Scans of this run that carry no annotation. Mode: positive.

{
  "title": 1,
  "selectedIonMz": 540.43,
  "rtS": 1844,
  "moz": [149.0233,188.0706,227.2004,253.1407,254.1439,269.0330,283.2622,284.2663,309.2031,310.2073,340.3205,341.3239,394.2995,540.4260],
  "height": [6,5,26,57,10,5,24,6,55,13,100,26,6,10]
}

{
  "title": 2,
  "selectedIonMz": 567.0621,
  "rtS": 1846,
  "moz": [129.0547,157.0861,171.1017,175.1330,194.1066,203.1117,223.1272,252.1480,313.2005,331.2102,389.2503,447.2922,505.3352,563.3776],
  "height": [56,37,39,72,35,35,60,57,36,33,77,100,91,83]
}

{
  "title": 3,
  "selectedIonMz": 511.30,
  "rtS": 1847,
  "moz": [149.0232,184.0734,185.0770,188.0705,251.0225,255.2317,269.0328,329.1710,376.2867,394.2991,395.3021,429.3209,492.3449,511.3015],
  "height": [5,100,8,8,9,21,13,5,8,35,8,7,5,50]
}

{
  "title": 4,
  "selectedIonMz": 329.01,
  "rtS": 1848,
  "moz": [98.9846,171.0048,174.9917,176.9896,217.0470,218.0505,313.2045],
  "height": [100,10,10,4,79,10,17]
}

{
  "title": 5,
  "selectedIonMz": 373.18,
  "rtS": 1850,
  "moz": [111.0444,129.0547,195.0835,231.0537,268.2630,268.9775,285.0092,285.1728,286.0096,287.0069,313.2044,331.2145,343.0805,355.0697],
  "height": [21,29,13,19,37,15,100,14,33,25,38,18,17,13]
}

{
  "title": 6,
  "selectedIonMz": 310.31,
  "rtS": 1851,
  "moz": [95.0858,116.0529,135.0440,149.0232,150.0266,151.0280,161.0958,177.0544,178.0577,191.0225,197.0784,269.0325,293.1772,310.3109],
  "height": [4,5,13,100,90,10,14,13,15,6,5,3,6,4]
}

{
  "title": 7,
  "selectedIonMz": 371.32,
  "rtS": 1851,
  "moz": [111.0444,129.0547,231.0535,268.2631,268.9775,285.0092,286.0095,287.0065,299.0611,313.2042,331.2146,343.0801,355.0692,356.0696],
  "height": [14,19,12,28,13,100,27,17,9,29,14,8,20,7]
}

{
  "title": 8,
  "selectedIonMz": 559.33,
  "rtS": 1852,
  "moz": [175.1329,211.0936,217.0472,223.1271,233.1745,252.1477,253.1405,254.1439,281.1689,329.1716,330.1748,394.2975,447.2904,505.3345],
  "height": [10,5,5,7,4,7,100,14,4,32,7,5,5,4]
}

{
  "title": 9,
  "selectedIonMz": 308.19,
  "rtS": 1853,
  "moz": [149.0233,150.0265,177.0545],
  "height": [100,10,17]
}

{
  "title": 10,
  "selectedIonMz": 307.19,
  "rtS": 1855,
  "moz": [149.0233,150.0265,177.0545],
  "height": [100,10,16]
}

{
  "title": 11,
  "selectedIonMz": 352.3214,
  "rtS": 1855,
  "moz": [57.0707,67.0550,69.0706,71.0863,81.0705,83.0861,89.0603,95.0860,97.1017,109.1015,121.1013,123.1170,149.0232,311.1889],
  "height": [44,48,51,38,94,50,18,100,41,58,22,27,36,40]
}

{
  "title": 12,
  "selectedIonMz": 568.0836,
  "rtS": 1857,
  "moz": [129.0547,157.1221,171.1015,175.1332,223.1272,227.2004,228.2318,252.1474,313.2021,389.2500,447.2928,489.3183,505.3341,563.3773],
  "height": [100,44,65,71,29,65,33,31,39,38,46,44,41,47]
}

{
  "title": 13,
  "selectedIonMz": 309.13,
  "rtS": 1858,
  "moz": [135.0439,149.0233,150.0266,161.0960,177.0546,309.1306],
  "height": [4,100,11,4,16,9]
}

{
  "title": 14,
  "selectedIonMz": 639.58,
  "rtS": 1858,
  "moz": [283.2626,284.2665,293.1786,301.1408,302.2451,303.2494,311.1888,311.2932,313.2041,331.2151,339.2194,341.2361,360.3232,361.3263],
  "height": [78,13,12,12,100,21,21,16,31,16,20,18,55,12]
}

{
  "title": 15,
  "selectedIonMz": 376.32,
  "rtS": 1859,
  "moz": [245.0685,255.2319,263.0788,285.1720,288.0067,303.1835,313.2027,314.2087,332.2186,333.2478,357.3139,374.1311,374.3018,376.3182],
  "height": [15,6,6,11,5,10,12,20,6,16,5,6,91,100]
}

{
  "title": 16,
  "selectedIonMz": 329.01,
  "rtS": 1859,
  "moz": [98.9846,174.9921,176.9893,217.0473,313.2044,326.3775,327.3810],
  "height": [100,9,5,10,12,4,3]
}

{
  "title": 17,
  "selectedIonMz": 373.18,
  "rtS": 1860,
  "moz": [111.0443,129.0547,195.0836,268.2631,268.9769,285.0092,285.1727,286.0094,287.0068,303.1834,313.2043,331.2148,343.0805,355.0695],
  "height": [25,31,17,40,13,100,14,32,27,15,52,23,21,15]
}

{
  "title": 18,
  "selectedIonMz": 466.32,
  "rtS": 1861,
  "moz": [129.0524,130.1591,133.0860,149.0233,255.2317,376.2877,377.2922,385.2927,394.2990,395.3025,406.3171,412.3102,466.3202],
  "height": [6,9,3,3,12,20,6,8,100,28,4,4,3]
}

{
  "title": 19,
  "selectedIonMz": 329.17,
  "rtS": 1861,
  "moz": [98.9846,174.9919,176.9892,217.0472,285.1731,313.2043,327.3803,329.1718],
  "height": [100,10,4,10,4,15,4,18]
}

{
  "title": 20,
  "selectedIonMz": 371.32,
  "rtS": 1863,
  "moz": [111.0443,129.0546,195.0836,268.2630,268.9775,285.0091,286.0095,287.0067,299.0612,313.2040,331.2147,343.0800,355.0693,358.1040],
  "height": [17,21,10,26,13,100,23,17,8,27,11,10,17,7]
}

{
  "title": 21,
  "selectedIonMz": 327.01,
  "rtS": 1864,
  "moz": [98.9846,174.9921,217.0474],
  "height": [100,13,6]
}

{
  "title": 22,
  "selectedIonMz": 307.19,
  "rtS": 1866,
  "moz": [149.0233,150.0266,177.0545,191.0224],
  "height": [100,9,18,3]
}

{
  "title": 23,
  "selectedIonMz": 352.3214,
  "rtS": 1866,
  "moz": [57.0707,67.0550,69.0706,71.0863,81.0705,83.0861,89.0603,95.0861,97.1017,109.1015,121.1014,123.1170,149.0232,311.1889],
  "height": [46,51,47,40,99,46,31,100,37,61,22,32,29,41]
}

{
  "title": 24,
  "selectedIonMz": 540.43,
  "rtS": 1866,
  "moz": [188.0703,227.2003,228.2040,253.1407,283.2623,284.2646,309.2029,313.2046,340.3206,341.3239,366.3360,394.2993,461.2888,540.4254],
  "height": [5,39,6,16,23,4,13,4,100,25,4,10,6,10]
}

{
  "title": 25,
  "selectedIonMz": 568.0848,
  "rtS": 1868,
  "moz": [129.0547,157.1222,171.1015,175.1329,184.0733,227.2005,253.1404,313.2031,331.2116,389.2497,447.2921,489.3268,505.3348,563.3763],
  "height": [98,58,67,100,60,99,34,49,34,45,52,63,45,44]
}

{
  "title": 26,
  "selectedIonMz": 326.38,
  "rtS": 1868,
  "moz": [95.0860,98.9846,149.0231,174.9921,326.3775],
  "height": [3,100,3,14,46]
}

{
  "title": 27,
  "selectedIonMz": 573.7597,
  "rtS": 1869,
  "moz": [133.0862,157.1223,175.1329,233.1742,283.2628,311.1883,313.2031,331.2114,336.2215,339.2211,389.2489,447.2923,505.3327,563.3769],
  "height": [18,62,100,40,16,18,29,27,19,30,49,53,55,51]
}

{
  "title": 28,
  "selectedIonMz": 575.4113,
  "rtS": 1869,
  "moz": [133.0860,157.1223,175.1330,233.1754,311.1889,313.2032,321.2083,331.2112,339.2205,389.2520,394.2988,447.2935,505.3341,563.3787],
  "height": [19,39,85,29,26,29,30,21,100,31,22,40,36,38]
}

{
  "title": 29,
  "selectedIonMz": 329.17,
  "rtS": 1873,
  "moz": [98.9846,174.9921,176.9889,217.0479,313.2042,327.3809,329.1718],
  "height": [100,9,4,4,14,4,8]
}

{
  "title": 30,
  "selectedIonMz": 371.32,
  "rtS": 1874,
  "moz": [111.0444,129.0547,195.0837,268.2632,268.9776,283.2628,285.0093,286.0096,287.0067,299.0616,313.2043,331.2145,343.0804,355.0696],
  "height": [18,26,14,33,13,11,100,27,16,8,30,13,12,18]
}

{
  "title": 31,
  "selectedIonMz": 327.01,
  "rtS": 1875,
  "moz": [98.9846,174.9920,217.0477],
  "height": [100,12,3]
}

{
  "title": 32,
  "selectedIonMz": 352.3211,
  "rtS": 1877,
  "moz": [57.0707,67.0550,69.0707,71.0863,81.0705,83.0862,89.0603,95.0861,97.1017,109.1016,121.1015,123.1170,149.0232,311.1890],
  "height": [48,52,51,37,98,48,27,100,38,62,22,30,20,47]
}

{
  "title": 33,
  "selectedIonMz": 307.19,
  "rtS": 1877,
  "moz": [149.0233,150.0266,165.0069,177.0545,191.0225,305.1562],
  "height": [100,9,3,16,6,4]
}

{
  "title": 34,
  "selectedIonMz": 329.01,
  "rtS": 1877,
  "moz": [98.9846,174.9920,176.9891,217.0477,313.2043,326.3774,327.3807],
  "height": [100,10,4,4,13,4,3]
}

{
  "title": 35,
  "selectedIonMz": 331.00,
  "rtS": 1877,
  "moz": [95.0861,98.9846,119.0858,174.9921,176.9891,240.2683,245.0696,263.0800,285.1732,295.1927,303.1833,313.2045,314.2078,329.1723],
  "height": [4,100,3,7,6,5,7,5,4,4,3,23,4,7]
}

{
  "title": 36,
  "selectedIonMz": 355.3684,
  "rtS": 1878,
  "moz": [57.0707,69.0706,71.0863,81.0705,83.0861,85.1018,95.0861,97.1017,109.1015,111.1171,114.0916,121.1014,135.1169,149.1325],
  "height": [62,88,50,58,100,32,69,97,40,44,32,43,44,30]
}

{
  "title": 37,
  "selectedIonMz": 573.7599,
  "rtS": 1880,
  "moz": [133.0863,157.1222,175.1328,233.1744,311.1886,313.2032,331.2126,336.2206,339.2195,389.2505,394.3006,447.2921,505.3337,563.3774],
  "height": [35,59,100,40,42,61,46,41,50,61,29,74,58,63]
}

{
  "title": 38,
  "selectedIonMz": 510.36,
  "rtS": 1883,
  "moz": [171.1003,172.0942,184.0734,185.0770,255.2317,256.2351,376.2872,394.2992,410.2712,422.2920,429.3196,430.3227,492.3432,510.3542],
  "height": [6,10,100,6,38,7,5,23,4,5,13,4,7,5]
}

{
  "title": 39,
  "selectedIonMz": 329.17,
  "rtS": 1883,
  "moz": [95.0861,98.9846,174.9921,176.9890,313.2043,329.1709],
  "height": [3,100,10,4,12,6]
}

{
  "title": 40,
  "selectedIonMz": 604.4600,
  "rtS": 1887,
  "moz": [175.1328,223.1272,233.1743,252.1480,266.1723,281.1692,339.2174,348.2159,377.2347,389.2501,447.2918,463.2656,505.3352,563.3759],
  "height": [100,45,47,48,27,32,42,30,31,52,67,27,66,62]
}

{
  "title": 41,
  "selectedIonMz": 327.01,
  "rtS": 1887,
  "moz": [98.9846,174.9921,217.0476],
  "height": [100,11,3]
}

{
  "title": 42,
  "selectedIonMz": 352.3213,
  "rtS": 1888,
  "moz": [57.0707,67.0549,69.0706,71.0862,81.0704,83.0861,89.0602,95.0860,97.1016,109.1015,121.1013,123.1170,293.1779,311.1885],
  "height": [43,45,51,35,90,47,23,100,33,62,23,29,19,42]
}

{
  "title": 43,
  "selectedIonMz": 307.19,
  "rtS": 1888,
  "moz": [146.9963,149.0232,150.0265,165.0069,177.0545,191.0225,237.0278,305.1563],
  "height": [3,100,10,4,17,6,4,5]
}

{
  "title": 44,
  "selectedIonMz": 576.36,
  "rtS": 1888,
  "moz": [175.1323,293.1778,311.1884,313.2050,321.2086,331.2117,336.2189,339.2209,360.3228,394.2986,447.2913,505.3319,563.3743,576.3581],
  "height": [8,6,10,12,13,6,6,34,10,6,6,9,8,100]
}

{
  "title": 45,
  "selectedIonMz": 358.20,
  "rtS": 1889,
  "moz": [139.0212,153.0367,193.0684,195.0837,196.0871,247.0787,313.2048,340.3559,343.1723,344.1751,358.1956],
  "height": [33,7,3,86,9,6,6,4,25,8,100]
}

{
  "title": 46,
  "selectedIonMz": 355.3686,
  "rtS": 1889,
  "moz": [57.0707,69.0706,71.0863,81.0705,83.0861,85.1017,95.0860,97.1017,109.1015,111.1172,114.0916,121.1014,135.1169,149.1325],
  "height": [64,88,51,60,100,29,66,91,43,41,30,39,45,30]
}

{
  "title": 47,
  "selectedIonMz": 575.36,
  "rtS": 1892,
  "moz": [175.1326,309.2026,311.1895,313.2033,321.2091,331.2148,336.2216,339.2201,389.2484,394.2980,447.2920,505.3342,563.3765,575.3548],
  "height": [3,2,3,4,4,2,2,8,2,2,3,3,2,100]
}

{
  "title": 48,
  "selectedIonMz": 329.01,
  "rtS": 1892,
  "moz": [95.0860,98.9846,109.1015,174.9920,176.9892,313.2045,313.2729],
  "height": [5,100,5,10,4,11,4]
}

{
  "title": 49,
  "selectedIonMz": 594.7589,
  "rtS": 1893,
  "moz": [157.1222,175.1329,233.1744,256.2632,257.2666,309.2026,311.1886,313.2028,331.2114,389.2502,447.2926,505.3351,517.3679,563.3763],
  "height": [5,10,4,100,22,8,3,5,4,7,7,7,4,7]
}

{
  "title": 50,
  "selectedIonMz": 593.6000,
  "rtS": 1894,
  "moz": [175.1329,233.1748,253.1407,254.1442,256.2633,257.2665,309.2016,389.2510,447.2930,505.3364,563.3768],
  "height": [9,4,7,4,100,19,6,5,7,5,6]
}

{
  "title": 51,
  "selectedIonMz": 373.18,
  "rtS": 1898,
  "moz": [111.0444,129.0547,195.0838,268.2633,268.9774,285.0094,286.0096,287.0068,313.2046,331.2147,343.0808,355.0695,358.1046,373.1828],
  "height": [16,21,49,28,12,100,35,25,32,15,15,17,10,34]
}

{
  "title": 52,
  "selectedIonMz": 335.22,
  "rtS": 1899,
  "moz": [95.0861,97.1017,109.1016,111.1172,121.1015,123.1170,135.1169,149.0233,150.0266,245.0694,263.0804,299.2580,313.2043,319.2990],
  "height": [13,7,10,4,4,6,4,100,9,5,3,5,4,6]
}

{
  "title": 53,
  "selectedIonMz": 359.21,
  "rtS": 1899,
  "moz": [139.0212,153.0369,195.0838,196.0867,247.0776,299.1892,313.2044,331.2147,340.3551,341.2366,343.1725,344.1745,357.2036,357.2614],
  "height": [34,9,100,12,7,7,17,9,9,7,31,8,6,7]
}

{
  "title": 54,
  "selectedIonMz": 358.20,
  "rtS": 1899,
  "moz": [109.1015,139.0211,153.0368,195.0838,196.0869,247.0787,313.2040,331.2152,339.3448,340.3562,341.2365,343.1730,344.1751,358.1957],
  "height": [5,32,8,82,8,5,13,7,6,9,6,27,6,100]
}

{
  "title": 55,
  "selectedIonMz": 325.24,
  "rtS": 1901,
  "moz": [95.0860,98.9846,174.9921],
  "height": [3,100,16]
}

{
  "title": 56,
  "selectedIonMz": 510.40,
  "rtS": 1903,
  "moz": [172.0942,184.0733,253.1410,255.2316,256.2348,256.2632,394.2990,429.3192],
  "height": [4,24,5,100,18,7,11,6]
}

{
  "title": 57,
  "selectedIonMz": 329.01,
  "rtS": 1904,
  "moz": [95.0861,98.9846,109.1015,174.9921,176.9892,313.2045,313.2730],
  "height": [6,100,5,10,4,11,4]
}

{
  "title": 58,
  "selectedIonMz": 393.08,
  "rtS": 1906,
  "moz": [114.0917,133.0860,149.0234,150.0267,167.0340,195.1226],
  "height": [4,5,100,11,6,6]
}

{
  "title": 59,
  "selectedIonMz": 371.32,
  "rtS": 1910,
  "moz": [111.0444,129.0547,195.0837,268.2632,268.9774,285.0093,286.0096,287.0067,299.0615,313.2043,331.2148,343.0805,355.0696,358.1041],
  "height": [17,23,13,29,12,100,27,18,9,25,13,12,20,7]
}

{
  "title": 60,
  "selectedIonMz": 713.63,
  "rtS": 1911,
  "moz": [255.2322,277.2157,283.2630,297.2401,299.0611,309.2786,313.2047,374.3028,375.3063,376.3185,377.3221,413.2664,441.2964,711.4456],
  "height": [6,5,6,6,6,6,16,82,26,100,25,14,6,13]
}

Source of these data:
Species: Theonella swinhoei
Instrument: Q Exactive
Preparation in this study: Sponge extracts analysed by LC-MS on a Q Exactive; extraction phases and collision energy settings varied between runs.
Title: Theonella swinhoei (white chemotype)
